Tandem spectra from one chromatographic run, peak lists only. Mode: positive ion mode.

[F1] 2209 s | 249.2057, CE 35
mz,intensity
173.0470,100
115.0329,34
174.0803,13
175.0556,9
101.0383,8
231.0467,5

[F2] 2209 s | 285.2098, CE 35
mz,intensity
239.1266,100
240.1084,10

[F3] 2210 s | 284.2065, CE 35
mz,intensity
239.1362,100
240.0997,10

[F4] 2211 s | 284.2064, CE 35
mz,intensity
239.1482,100
240.1286,11

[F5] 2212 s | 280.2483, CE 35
mz,intensity
204.8715,100
149.0576,34
235.0356,22
233.0234,21
234.0914,12
167.0126,11
249.2039,11
201.0081,9
263.0523,8
261.1549,6
265.1201,5
221.0346,4
205.9748,4
262.1093,4
237.9466,3
240.0385,3
245.2208,3
150.1343,3
251.8644,2
252.9932,2

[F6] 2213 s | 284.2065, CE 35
mz,intensity
239.1323,100
240.1069,12

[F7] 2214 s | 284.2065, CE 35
mz,intensity
239.1289,100
240.1019,12

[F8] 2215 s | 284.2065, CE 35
mz,intensity
239.1105,100
240.1292,10

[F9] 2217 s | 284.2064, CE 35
mz,intensity
239.1284,100
240.1376,10

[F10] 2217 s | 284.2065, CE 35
mz,intensity
239.0667,100
240.0939,10

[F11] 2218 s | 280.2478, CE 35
mz,intensity
204.8580,100
149.0026,36
235.1467,22
249.0293,15
234.0666,15
233.0755,15
167.0973,10
263.0459,6
201.0968,6
265.0704,5
205.9275,5
261.1244,4
237.1822,3
240.0113,3
262.1632,3
149.9324,3
221.1076,3
238.0181,3
238.9884,3
236.1206,3
209.1222,3
223.0202,3
219.1814,3
252.8180,2
251.0730,2

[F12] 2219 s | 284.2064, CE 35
mz,intensity
239.1281,100
240.1318,11

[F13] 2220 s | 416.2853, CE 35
mz,intensity
371.1393,100
372.1854,12
177.2250,3
133.0871,2

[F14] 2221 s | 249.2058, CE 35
mz,intensity
173.0009,100
115.0274,32
117.1312,12
173.9966,7
231.0119,6
174.9993,6
101.0290,5
116.0670,2

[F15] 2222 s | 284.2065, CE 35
mz,intensity
239.0686,100
240.1342,10

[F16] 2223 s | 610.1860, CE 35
mz,intensity
355.0270,100
266.9900,26
356.0712,25
281.0685,9
284.9085,7
221.1734,7
268.0894,5
591.0383,5
370.9514,4
415.1716,3
250.9607,3
282.1654,2
592.3224,2

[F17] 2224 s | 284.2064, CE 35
mz,intensity
239.1106,100
240.1453,11

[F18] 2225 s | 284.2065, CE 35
mz,intensity
239.0824,100
240.1162,10

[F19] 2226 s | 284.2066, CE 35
mz,intensity
239.0829,100
240.0950,11

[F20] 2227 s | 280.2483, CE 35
mz,intensity
204.8833,100
149.1006,34
235.0792,22
233.1187,17
234.1117,16
249.1756,10
167.1154,8
200.9499,8
205.9525,7
238.2568,5
263.0980,5
239.1554,4
261.2654,4
265.0841,3
218.9697,3
221.0184,3
262.1667,2
236.0678,2
266.1269,2

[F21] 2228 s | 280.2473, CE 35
mz,intensity
204.8983,100
149.1233,35
235.0676,21
234.0408,17
232.9712,15
167.0195,13
249.1364,13
205.8901,8
201.0258,8
263.0983,7
239.2122,6
265.0262,5
193.0675,4
238.1069,3
221.1697,2
253.1025,2
261.1746,2
237.1567,2
236.0957,2

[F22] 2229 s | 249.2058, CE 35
mz,intensity
173.0580,100
115.0309,31
117.1309,12
174.1217,8
175.0204,6
101.0269,6
231.0131,4
116.1193,3

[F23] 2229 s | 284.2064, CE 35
mz,intensity
239.0905,100
240.1400,10

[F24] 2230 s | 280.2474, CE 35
mz,intensity
204.8501,100
149.0981,38
235.0853,22
233.1336,16
234.1239,15
249.0230,11
167.1279,9
201.0428,8
205.8333,5
261.1000,5
265.1363,4
263.0954,4
262.2138,3
180.2172,3
243.2518,2
238.9035,2
253.0521,2
237.2650,2

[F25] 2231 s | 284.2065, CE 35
mz,intensity
239.1078,100
240.1587,11

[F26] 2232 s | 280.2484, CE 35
mz,intensity
204.8796,100
149.0796,43
235.0554,28
233.0345,18
201.0012,14
249.2726,12
167.1529,10
234.0476,10
263.0055,9
205.9726,8
265.0467,7
239.2435,5
261.9793,5
240.0487,5
236.0443,5
220.9082,5
238.0967,3
261.0738,3
223.1299,2
101.1108,2
219.1243,2

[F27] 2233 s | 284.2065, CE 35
mz,intensity
239.1313,100
240.1574,10

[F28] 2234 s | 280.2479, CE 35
mz,intensity
204.9044,100
149.0276,31
235.0430,23
249.1875,13
233.0085,12
233.9489,10
263.0469,8
166.9697,8
201.1126,7
220.9558,6
240.0506,5
205.8822,5
261.2056,4
237.9115,3
265.2049,3
218.9799,3
236.0262,2

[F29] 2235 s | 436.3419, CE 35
mz,intensity
390.9155,100
391.9649,23

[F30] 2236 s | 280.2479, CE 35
mz,intensity
204.9017,100
149.1050,36
233.1367,16
235.0336,15
234.2446,13
249.1080,9
201.0483,8
166.9518,8
263.1542,7
205.8811,6
262.0686,5
239.1699,5
265.1213,3
261.0101,3
204.1836,3
243.1003,3
251.1267,3
238.1240,3

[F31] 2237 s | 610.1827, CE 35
mz,intensity
355.0398,100
356.1004,25
267.0899,21
281.1330,11
370.9125,6
221.1148,6
284.9700,4
268.1220,4
591.1583,3
251.0608,3
415.0697,3
282.2403,2

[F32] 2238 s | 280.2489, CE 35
mz,intensity
204.8254,100
149.0389,39
233.1439,20
235.0206,17
249.2158,10
167.0805,9
263.0242,6
264.9803,6
221.0627,5
239.2923,4
201.1307,4
262.2276,4
206.0407,3
238.1685,3
217.0119,3
240.1456,3
219.2323,3
222.9267,2
253.1012,2
150.1405,2
236.2971,2
224.9364,2

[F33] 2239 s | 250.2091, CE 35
mz,intensity
173.0248,100
115.0158,38
117.1064,12
174.0669,10
101.0314,6
175.0998,6
230.9098,6

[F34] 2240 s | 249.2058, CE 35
mz,intensity
173.0448,100
115.0318,31
174.0952,10
175.0304,9
101.0825,5
231.0347,5

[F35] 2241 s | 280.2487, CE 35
mz,intensity
204.8834,100
149.1194,36
234.9728,22
233.1497,18
234.0675,15
249.1178,10
263.0689,9
201.1411,9
167.0214,7
206.0215,7
262.3096,6
239.0841,5
261.0892,5
238.0740,5
240.0531,4
223.0032,4
265.1538,4
221.0513,3
236.0083,3
202.0464,3
150.1882,3
245.2905,2

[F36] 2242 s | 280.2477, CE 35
mz,intensity
204.8843,100
149.0556,40
235.0912,28
233.0757,18
249.1760,14
234.0750,13
201.1418,11
205.8790,8
240.0977,7
222.9546,6
167.0296,5
237.9939,5
261.1086,5
238.9243,4
263.0829,4
220.9844,4
252.7747,3
265.1048,3
251.1406,3
149.9713,3
245.0813,2
262.1799,2
219.0506,2

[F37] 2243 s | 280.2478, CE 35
mz,intensity
204.8594,100
149.1578,38
235.1101,18
234.2683,15
233.1070,14
201.1754,12
249.0729,9
167.0302,9
263.0611,7
261.2092,7
206.0222,5
239.2327,5
265.3229,4
238.1098,4
223.0983,3
221.1642,3
262.0845,3
211.1253,3
253.0477,2
202.1416,2
192.9616,2

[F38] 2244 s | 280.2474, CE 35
mz,intensity
204.8332,100
149.0572,41
235.1559,23
233.1243,19
167.0899,13
234.1208,10
249.2027,9
263.1762,9
201.1526,8
239.9213,8
261.1037,4
238.0191,4
239.0365,4
217.1600,4
206.0893,3
252.9897,3
265.1569,2
262.0139,2

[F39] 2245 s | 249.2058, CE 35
mz,intensity
172.9749,100
114.9981,35
117.0555,12
174.0251,10
174.9890,7
101.0587,6
230.9789,5

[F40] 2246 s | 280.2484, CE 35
mz,intensity
204.8944,100
149.1368,27
235.1138,19
233.0660,14
201.0843,10
234.1693,10
249.2103,9
167.0390,7
206.0785,7
263.0012,7
261.1766,4
262.2500,4
240.0200,3
237.8492,3
265.1119,3
220.8490,3
238.8455,2

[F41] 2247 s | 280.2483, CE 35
mz,intensity
204.9319,100
149.1045,35
235.0341,20
233.0782,18
234.0024,13
249.1820,12
167.1379,10
263.0569,10
205.9900,7
201.0717,7
240.0444,7
236.2417,6
238.0405,5
238.9681,4
220.9159,4
261.9719,4
264.9734,4
223.0025,3
251.2369,2
220.2085,2

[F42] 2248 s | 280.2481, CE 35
mz,intensity
204.9144,100
149.1375,36
235.0459,21
233.0854,16
234.0690,10
249.1322,9
167.0536,8
201.0481,8
205.9087,6
263.1779,5
236.0584,4
264.9706,4
262.1232,4
250.1065,3
220.9338,3
240.0298,3
261.0443,3
257.2184,2
238.0382,2
223.1345,2
265.9829,2
192.9542,2

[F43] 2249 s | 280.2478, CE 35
mz,intensity
204.8907,100
149.0453,31
235.1032,19
233.0575,18
249.0881,14
234.0991,11
263.0150,7
201.0885,7
167.0546,7
261.1610,6
238.0334,5
205.8819,3
221.1006,3
219.1228,3
240.1261,3
265.0887,3
262.0518,3
252.9528,2
235.8897,2

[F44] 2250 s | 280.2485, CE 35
mz,intensity
204.8609,100
149.0410,29
235.1055,22
232.9617,13
234.0430,13
249.1912,8
201.1466,8
166.9426,8
265.0866,6
205.9967,6
261.0635,5
223.1470,3
221.1883,3
263.2573,3
238.0987,3

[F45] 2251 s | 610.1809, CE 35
mz,intensity
355.0350,100
355.9968,28
266.9828,24
281.1454,10
370.8774,7
221.0460,5
285.0587,5
591.1340,4
268.0080,4
251.0389,3
415.0522,2
282.1419,2
298.6891,2

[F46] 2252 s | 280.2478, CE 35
mz,intensity
204.8471,100
149.0001,30
235.0459,22
233.1172,19
249.0976,12
234.1032,9
201.0806,8
265.1803,7
167.0610,7
220.9566,5
263.0757,4
206.0943,4
252.7698,4
237.9780,3
223.1588,3
262.1610,3
240.0359,3
236.0411,2
261.1854,2

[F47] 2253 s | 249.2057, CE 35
mz,intensity
173.0405,100
115.0070,29
174.1101,9
101.1098,6
175.0714,6
230.9737,4
133.0514,2

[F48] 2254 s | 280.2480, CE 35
mz,intensity
204.8693,100
148.9940,31
235.1843,25
233.0307,15
234.1687,15
167.1351,14
201.0653,12
249.1083,9
205.8521,8
263.2167,7
261.2018,6
220.9952,4
238.1198,4
264.9059,3
202.2328,3
223.1997,2
251.3038,2
193.1587,2

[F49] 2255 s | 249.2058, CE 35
mz,intensity
173.0204,100
114.9532,31
117.0346,12
174.1693,10
175.0919,7
101.0978,6
231.0822,5
116.0110,3

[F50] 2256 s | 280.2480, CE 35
mz,intensity
204.8585,100
149.1050,40
235.0534,19
233.0080,16
249.0171,11
234.0871,10
166.9964,9
205.7583,5
262.9897,5
261.0782,5
201.1617,5
239.1082,4
265.0728,3
238.0551,3
236.0902,3
266.1838,3
262.1656,2
223.0463,2

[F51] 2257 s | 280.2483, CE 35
mz,intensity
204.8732,100
149.1263,28
232.9685,16
234.0684,15
235.0405,15
249.1194,12
265.1500,9
167.0240,9
201.1628,9
205.8995,5
263.1379,4
261.1071,3
238.9852,3
262.1984,3
238.1318,3
218.9859,3
220.9703,2
101.0424,2

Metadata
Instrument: LTQ-FT (Thermo Fisher Scientific)
Run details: blank or medium control
Dataset: Lotus japonicus flower metabolite analysis
